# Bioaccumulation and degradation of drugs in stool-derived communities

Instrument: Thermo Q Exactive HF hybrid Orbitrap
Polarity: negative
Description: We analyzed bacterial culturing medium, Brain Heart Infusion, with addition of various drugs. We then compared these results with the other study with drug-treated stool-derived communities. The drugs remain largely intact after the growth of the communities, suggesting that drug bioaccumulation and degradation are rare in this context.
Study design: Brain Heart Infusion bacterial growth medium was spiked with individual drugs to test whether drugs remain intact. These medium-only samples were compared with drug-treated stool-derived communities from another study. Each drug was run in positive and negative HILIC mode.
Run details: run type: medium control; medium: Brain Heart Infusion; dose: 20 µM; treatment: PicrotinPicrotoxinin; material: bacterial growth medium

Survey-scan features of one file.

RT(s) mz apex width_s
145 157.061 3.8e5 3
145 335.183 3.4e5 2
145 137.986 2.1e5 3
145 272.137 1.4e5 2
145 253.120 1.3e5 3
145 310.078 8.8e5 3
145 417.199 3.6e5 2
145 329.134 2.0e5 2
145 100.003 1.5e5 3
145 374.087 1.5e5 2
145 251.117 1.3e5 2
145 71.545 1.2e5 3
145 71.544 1.2e5 3
146 219.044 7.7e5 3
146 728.346 6.8e5 3
146 349.173 3.0e5 2
146 447.246 2.4e5 2
146 399.108 2.0e5 2
146 337.126 1.6e5 4
146 369.214 1.4e5 2
146 387.225 8.3e5 2
146 146.045 7.5e5 3
146 343.199 4.1e5 4
146 98.024 3.8e5 4
146 241.083 3.6e5 3
146 370.137 2.6e5 3
146 513.305 2.5e5 2
146 232.083 2.4e5 2
146 126.055 2.1e5 2
146 330.167 2.0e5 1
146 368.120 1.9e5 4
146 326.110 1.7e5 2
146 243.099 1.6e5 3
146 484.278 1.4e5 3
146 202.997 1.3e5 3
147 113.024 1.2e6 4
147 293.974 1.0e6 3
147 448.230 8.0e5 2
147 277.120 6.6e5 3
147 355.163 6.5e5 3
